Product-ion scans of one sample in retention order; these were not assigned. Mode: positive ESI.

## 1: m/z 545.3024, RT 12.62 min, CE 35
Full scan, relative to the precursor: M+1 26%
211.0900 3
240.0521 3
241.1834 2
253.1367 23
258.0818 10
270.2097 19
276.1825 4
347.2030 4
365.2357 2
371.3618 12
373.3326 3
381.3259 3
382.2647 13
397.1934 2
399.2419 45
415.2798 11
417.3800 25
432.2997 2
493.3568 3
500.4166 12
509.6543 2
510.4078 19
511.2874 12
526.3616 8
527.3420 15
528.3582 100
529.3794 4

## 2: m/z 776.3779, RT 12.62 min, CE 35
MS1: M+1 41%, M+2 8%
285.1829 8
319.2100 7
359.2131 11
385.2062 7
396.2972 8
414.1404 11
418.2679 19
440.3599 7
458.3766 51
497.3725 9
515.4135 23
529.2640 11
547.1998 19
553.2275 7
588.5483 9
589.4413 17
590.4489 11
608.3867 19
625.5374 34
626.4662 41
628.3529 8
643.3674 100
661.4456 26
732.4937 12
740.4110 8
741.4321 12
758.4207 54
759.4919 53

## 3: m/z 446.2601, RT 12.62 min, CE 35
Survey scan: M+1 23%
129.0465 7
130.0248 4
147.0764 6
171.0685 5
199.9766 6
218.0643 60
222.1064 7
240.1802 10
244.1803 3
245.2032 6
246.1390 2
258.1920 23
272.1441 4
276.1955 17
282.3349 6
283.2384 4
297.3250 4
300.1282 26
315.2353 7
318.1726 6
331.3884 5
333.2838 52
357.2402 3
410.2088 9
411.3550 7
427.3159 13
428.3253 100
429.4381 9

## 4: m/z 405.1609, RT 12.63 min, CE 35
205.0760 2
231.0474 100
258.1109 6
259.0486 4
276.1742 7
369.2673 4
386.4374 6
387.2223 31
396.7622 3

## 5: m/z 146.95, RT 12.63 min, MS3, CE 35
129.9916 100

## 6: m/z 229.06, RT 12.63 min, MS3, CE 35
71.9914 47
82.9968 6
100.0117 4
130.1947 3
200.9991 51
212.0846 100

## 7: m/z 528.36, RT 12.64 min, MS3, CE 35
182.0833 3
211.2484 5
253.2246 21
259.0537 5
270.3322 32
271.1191 3
276.2231 5
314.4310 3
353.3095 3
355.4631 2
364.2935 6
365.4169 3
371.3409 34
381.1685 7
382.3298 25
398.7177 12
399.3572 100
400.2828 8
415.3163 4
425.2590 3
469.4918 4
483.2772 2
486.3107 4
492.3264 4
493.4632 11
500.4410 81
510.3764 9
511.4363 40

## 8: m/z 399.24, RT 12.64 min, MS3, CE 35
206.6195 2
208.0779 3
210.1520 3
211.0532 2
253.2641 19
254.2352 7
258.1024 2
268.1449 2
269.1543 11
270.1635 64
271.2790 5
314.0880 6
327.9709 4
339.3828 2
340.5268 2
346.2160 5
364.3058 12
365.2515 5
371.3290 100
381.3728 37
382.3122 42

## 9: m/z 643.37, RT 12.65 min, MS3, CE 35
232.2166 3
344.1940 2
385.3915 2
395.4700 7
396.2686 5
398.2687 4
423.2962 3
458.2756 11
469.4841 3
470.3080 4
481.0365 4
496.2704 4
497.4767 2
509.4211 3
514.3600 35
523.4758 4
525.3704 3
553.5197 9
570.5293 3
573.5278 3
590.0862 10
599.4571 2
607.4864 6
608.4199 23
609.1572 2
615.6568 4
625.3962 76
626.3822 100

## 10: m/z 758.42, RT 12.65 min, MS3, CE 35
306.2365 11
341.3039 8
377.3636 7
418.2853 11
477.1859 7
482.4755 10
483.6512 9
505.2344 10
511.3725 27
516.6716 9
559.8592 12
565.0555 9
572.4127 9
594.2067 12
625.1746 12
630.3278 7
634.5677 19
643.5956 9
660.3690 7
685.3994 19
688.4296 11
696.5560 8
706.4476 12
722.3883 7
723.4063 11
740.4651 100
741.4948 28
751.4511 8

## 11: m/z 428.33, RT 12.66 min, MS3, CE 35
128.8532 5
147.1522 8
165.1123 3
202.9959 2
240.2221 12
254.2390 10
258.1604 20
272.0516 4
281.3774 7
282.3068 28
297.2172 18
298.1418 4
300.2329 29
315.1192 16
323.2009 2
339.2192 19
357.1888 4
362.6969 3
365.1843 7
392.3289 6
393.3423 6
410.3378 100
411.4560 14
419.8090 10

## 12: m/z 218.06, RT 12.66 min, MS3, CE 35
83.8872 18
129.0915 69
147.0362 9
155.0466 11
182.1758 6
200.0275 100
201.1583 64

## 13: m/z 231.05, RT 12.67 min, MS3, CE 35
69.9813 100
133.8572 8
213.0699 35

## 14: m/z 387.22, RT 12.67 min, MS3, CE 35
164.4916 5
194.8987 15
203.0039 20
205.9943 2
211.9508 3
224.3160 3
231.2066 3
236.9162 11
241.3605 3
254.1855 12
256.4838 7
257.8248 3
258.9752 4
274.3150 4
286.4022 3
288.0917 6
295.9262 5
309.6761 3
312.1383 3
314.1931 7
328.0864 32
341.4473 8
344.1513 6
351.2527 2
357.2644 54
369.1899 100
370.1076 41
378.0028 4

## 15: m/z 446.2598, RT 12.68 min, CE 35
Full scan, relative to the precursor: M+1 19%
129.0873 8
147.0629 15
170.9958 8
200.2313 5
218.1847 53
222.1619 5
234.1509 3
240.1756 27
245.1923 4
258.2060 33
271.8090 3
276.2095 22
282.2028 6
283.2365 5
297.0800 7
300.1855 36
314.1551 4
315.2143 10
318.1704 9
331.3350 4
333.3010 81
410.1982 17
411.2320 11
427.4601 18
428.3029 100
429.3223 11
436.3791 9
439.3641 4

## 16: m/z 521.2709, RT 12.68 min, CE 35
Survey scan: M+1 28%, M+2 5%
209.1843 3
226.0697 26
244.1396 100
278.1816 10
341.2943 8
358.2584 6
369.2191 5
370.2394 2
432.2398 2
486.4212 4
487.3049 19
502.3351 5
503.2820 16
504.3150 15

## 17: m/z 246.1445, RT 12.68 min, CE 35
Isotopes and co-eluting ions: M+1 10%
129.1541 2
130.0410 6
147.0066 100
211.0440 11
214.9790 2
228.0403 19
229.0907 77

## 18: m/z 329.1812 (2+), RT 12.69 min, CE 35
169.1142 6
187.1464 5
215.0651 34
244.2607 6
286.0883 3
320.3154 26
372.2419 3
414.3044 3
443.3109 100
444.2820 5
460.3395 9
540.3260 2
558.3401 65
559.4179 6

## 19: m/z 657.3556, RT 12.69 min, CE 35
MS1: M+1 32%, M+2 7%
214.9856 2
226.1122 5
244.1217 22
245.1843 4
286.1962 3
303.2105 3
315.1038 2
354.3298 3
355.3089 2
396.3875 2
414.2014 11
415.2885 4
443.2999 100
444.3611 35
639.3506 7
640.4334 12
641.3953 3

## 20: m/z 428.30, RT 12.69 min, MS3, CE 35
129.0681 3
186.3770 4
196.9887 3
200.3141 5
202.3229 13
222.0801 4
226.0317 5
252.2700 6
279.2703 4
280.1239 3
282.2026 14
297.0835 13
298.1657 5
300.0931 20
313.0459 7
315.0735 13
317.2963 2
321.2579 6
385.3419 5
392.5128 4
394.1188 3
401.4678 6
410.3500 100

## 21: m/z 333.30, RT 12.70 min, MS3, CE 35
116.2019 6
129.0056 28
130.0312 24
146.0947 7
147.0026 85
170.0729 7
187.1534 7
200.1398 8
218.1007 15
240.0760 6
252.0600 4
254.3338 25
276.2176 3
278.0737 8
279.3611 4
297.4847 27
298.2375 100
315.1594 15

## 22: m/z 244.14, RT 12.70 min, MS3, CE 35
83.8809 6
129.0533 27
130.1870 4
147.0518 11
181.0845 20
226.1633 100
227.1238 9

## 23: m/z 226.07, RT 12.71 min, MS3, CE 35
129.0609 100
209.1593 67

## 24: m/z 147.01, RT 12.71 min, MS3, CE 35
129.9709 100

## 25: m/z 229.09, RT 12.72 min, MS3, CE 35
71.9641 45
82.9477 10
99.9373 4
166.1272 2
186.0932 2
201.0468 67
212.1051 100

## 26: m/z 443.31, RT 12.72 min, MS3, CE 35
128.9304 2
209.0669 4
226.1268 13
244.1432 100
408.2702 7
426.3399 5

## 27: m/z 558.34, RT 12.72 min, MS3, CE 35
165.8885 2
198.2189 3
226.1116 21
244.1017 58
297.5091 4
315.2492 14
354.1860 9
355.2683 11
408.5062 8
417.2440 2
425.5850 3
443.3125 100
471.1300 2
495.4167 2
523.1431 3
523.9211 3
540.1240 7
541.3777 32

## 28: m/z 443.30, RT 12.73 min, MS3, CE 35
128.9613 2
199.9928 2
209.2136 2
226.1744 20
244.1216 100
408.2514 7
426.3912 5

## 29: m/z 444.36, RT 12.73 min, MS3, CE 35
129.0098 4
181.9492 3
183.0282 4
209.1985 3
226.1001 23
227.1198 18
244.1675 81
245.2241 100
409.4526 5
426.8228 3
427.4927 7

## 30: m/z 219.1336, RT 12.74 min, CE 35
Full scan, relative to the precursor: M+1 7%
71.9271 10
120.0069 8
190.8926 2
201.0346 100

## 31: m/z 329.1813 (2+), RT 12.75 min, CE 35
169.0506 6
187.0126 8
215.0436 35
244.1679 6
286.1554 2
320.2562 23
372.3104 4
414.2089 4
443.3065 100
444.3802 3
460.2746 3
540.3842 2
558.3474 57

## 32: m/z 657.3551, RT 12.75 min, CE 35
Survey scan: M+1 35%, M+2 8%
226.1400 5
244.1465 18
245.1944 3
286.1050 3
354.3553 2
396.1862 3
414.1998 7
443.3091 100
444.3085 20
639.4173 5
640.3801 6

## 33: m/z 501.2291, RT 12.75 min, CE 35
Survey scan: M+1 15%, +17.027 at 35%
227.1420 3
244.1416 100
329.8531 3
337.0520 2
465.1610 2
483.1978 76
484.2571 5

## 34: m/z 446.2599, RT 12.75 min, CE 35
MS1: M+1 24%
129.0168 8
147.0121 10
171.0072 12
218.1727 25
222.1482 6
226.0029 4
234.1769 11
240.1055 20
244.1145 6
245.2046 10
258.1166 32
262.2254 10
272.3378 5
276.1663 22
282.1273 4
297.2725 9
300.1520 25
315.2233 7
318.2620 6
331.3605 4
333.2200 58
357.3175 4
402.3466 5
410.3749 14
411.3785 15
427.3949 49
428.3322 100
429.2350 23

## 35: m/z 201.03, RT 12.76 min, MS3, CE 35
71.9664 100
129.9558 83
173.0540 6

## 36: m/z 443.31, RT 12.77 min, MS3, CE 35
129.0417 3
209.1072 2
226.1634 21
227.1461 3
244.1411 100
408.3704 6
425.6958 2
426.3277 4

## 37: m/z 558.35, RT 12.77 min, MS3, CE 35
208.0994 5
226.1433 13
244.2553 85
297.4237 3
314.9728 5
324.9856 2
354.3102 10
355.4955 10
372.2419 4
408.4321 4
443.3455 100
460.4889 2
479.7375 4
523.4266 6
540.1708 14
541.3712 41

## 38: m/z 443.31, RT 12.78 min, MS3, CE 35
129.1190 2
200.1017 2
209.0793 3
226.1969 17
244.2086 100
297.1608 2
408.4215 8
426.4208 4

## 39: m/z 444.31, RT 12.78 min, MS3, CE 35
182.9669 2
209.0083 3
210.0140 4
226.2178 31
227.2085 18
228.1156 5
244.1626 100
245.2454 100
298.0255 2
355.4405 3
373.4852 2
409.4860 7
427.4597 7

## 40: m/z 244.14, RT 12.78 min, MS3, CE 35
129.0233 2
130.0194 11
147.0160 100
226.1266 10
227.1191 90

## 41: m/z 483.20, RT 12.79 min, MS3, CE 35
244.0771 100
465.3177 2
466.2691 2

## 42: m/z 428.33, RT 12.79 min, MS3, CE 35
129.1063 11
147.1080 9
198.0662 34
228.1042 6
231.1898 11
240.0286 6
242.1258 8
245.3413 5
254.0603 5
257.4485 5
258.2257 15
281.4164 20
282.2147 18
297.2858 6
299.9672 8
315.2626 30
324.1107 6
339.2985 7
342.2523 9
343.3758 7
369.0789 5
378.7286 7
384.2669 6
392.3145 8
393.4183 11
410.3394 100
411.3056 45
419.7801 5

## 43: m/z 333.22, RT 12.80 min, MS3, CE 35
128.8345 51
129.9556 59
146.8980 100
187.0477 10
200.0188 12
218.1190 45
254.1603 52
287.3480 10
297.8109 91
298.4810 57
306.2185 7
315.3214 27

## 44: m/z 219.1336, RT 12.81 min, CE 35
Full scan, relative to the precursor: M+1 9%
72.0018 9
120.0222 9
201.0449 100

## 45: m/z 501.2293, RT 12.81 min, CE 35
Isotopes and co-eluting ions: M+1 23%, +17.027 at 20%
227.1954 3
244.1070 100
483.1870 70
484.4005 4

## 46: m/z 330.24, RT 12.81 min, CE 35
129.9950 4
153.0601 4
154.1492 7
169.1393 4
170.0631 3
187.0612 6
187.9829 4
199.2099 9
215.0308 34
216.0669 16
217.1562 78
243.2238 49
244.1776 5
245.1755 3
266.2361 5
284.3552 3
294.3088 4
295.2592 10
312.2636 100
313.3466 4
320.6996 24

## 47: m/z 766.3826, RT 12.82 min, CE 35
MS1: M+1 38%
294.2119 11
312.2221 100
506.3757 8
507.3347 3
524.3892 66
748.4537 90

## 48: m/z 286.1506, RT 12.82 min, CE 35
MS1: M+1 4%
111.9162 7
115.9248 11
128.9893 2
140.0559 2
153.9747 17
156.9765 15
175.2017 3
198.0563 2
208.1035 5
224.1552 9
226.0737 31
227.1490 9
240.1540 8
241.1427 25
244.2283 6
251.1347 37
252.1837 59
268.1282 100
269.1895 73
276.8832 2

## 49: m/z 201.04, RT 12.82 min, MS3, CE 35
71.9789 100
130.0232 83
172.8595 6
183.7237 4

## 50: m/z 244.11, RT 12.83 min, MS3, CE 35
129.9738 13
146.9575 100
198.0611 2
226.0731 12
227.1359 99

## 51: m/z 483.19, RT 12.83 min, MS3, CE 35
147.0553 3
226.1538 5
244.1727 100

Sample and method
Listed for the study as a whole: food metagenome, blank sample
Acquired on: LTQ-FT (Thermo Fisher Scientific)
Sample: food: Natto; organism: food metagenome
Data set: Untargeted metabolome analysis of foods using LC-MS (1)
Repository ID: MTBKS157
